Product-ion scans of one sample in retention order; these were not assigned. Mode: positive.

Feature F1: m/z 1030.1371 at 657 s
[522.595, 999]  [523.596, 325]  [226.952, 185]  [494.566, 164]
[524.601, 159]  [634.868, 83]  [325.960, 79]  [511.834, 78]
[525.632, 78]  [459.308, 76]

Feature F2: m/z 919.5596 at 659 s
[919.557, 999]  [591.259, 462]  [592.262, 200]  [677.297, 153]
[531.234, 148]  [532.244, 110]  [659.286, 108]  [559.234, 93]
[503.238, 52]  [226.951, 52]

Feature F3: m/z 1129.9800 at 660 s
[466.534, 999]  [467.536, 440]  [468.538, 134]  [1129.980, 134]
[226.954, 83]  [430.924, 75]  [362.927, 64]  [498.895, 40]
[566.886, 39]  [390.337, 38]

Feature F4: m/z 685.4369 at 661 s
[685.437, 999]

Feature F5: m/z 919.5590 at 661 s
[591.259, 999]  [919.557, 846]  [592.263, 377]  [531.240, 360]
[677.297, 276]  [659.288, 217]  [559.233, 166]  [503.243, 163]
[532.243, 113]  [593.265, 102]

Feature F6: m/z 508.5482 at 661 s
[508.548, 999]  [284.291, 77]  [256.302, 75]  [285.294, 62]
[256.262, 51]  [506.568, 49]  [151.074, 46]  [368.410, 40]
[177.051, 38]  [439.271, 34]

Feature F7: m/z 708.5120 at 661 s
[495.265, 999]  [708.516, 673]  [663.450, 520]  [551.333, 514]
[496.269, 325]  [439.203, 201]  [664.459, 196]  [430.911, 181]
[226.954, 150]  [383.148, 145]

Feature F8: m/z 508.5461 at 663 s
[508.548, 999]  [256.265, 117]  [439.824, 52]  [362.920, 50]
[230.933, 47]  [506.523, 42]  [242.288, 40]  [292.256, 40]
[132.999, 39]  [158.150, 39]

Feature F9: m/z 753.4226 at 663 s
[685.438, 999]  [686.440, 564]  [709.380, 300]  [711.385, 276]
[710.387, 183]  [687.447, 102]  [712.383, 89]  [753.421, 85]
[713.388, 56]  [226.954, 55]

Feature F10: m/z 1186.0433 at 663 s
[522.599, 999]  [523.602, 409]  [685.434, 134]  [524.603, 130]
[226.955, 113]  [430.909, 66]  [362.932, 62]  [521.599, 57]
[1186.050, 57]  [908.553, 44]

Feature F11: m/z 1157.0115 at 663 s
[494.568, 999]  [495.572, 429]  [226.951, 196]  [498.903, 165]
[1157.025, 139]  [496.571, 81]  [566.892, 63]  [430.911, 55]
[699.292, 48]  [494.522, 47]

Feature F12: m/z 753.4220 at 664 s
[685.440, 999]  [686.440, 388]  [709.382, 331]  [710.387, 301]
[711.384, 206]  [712.383, 167]  [687.443, 139]  [753.422, 102]
[727.470, 83]  [226.953, 70]

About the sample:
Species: Cyanobacteria
MS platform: maXis
Study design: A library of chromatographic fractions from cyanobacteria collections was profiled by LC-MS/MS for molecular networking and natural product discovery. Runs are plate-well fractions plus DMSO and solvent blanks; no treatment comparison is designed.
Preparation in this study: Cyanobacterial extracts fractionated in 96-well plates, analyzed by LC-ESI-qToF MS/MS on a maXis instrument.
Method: LC-ESI-qToF MS/MS, maXis
Study: Cyanobacteria
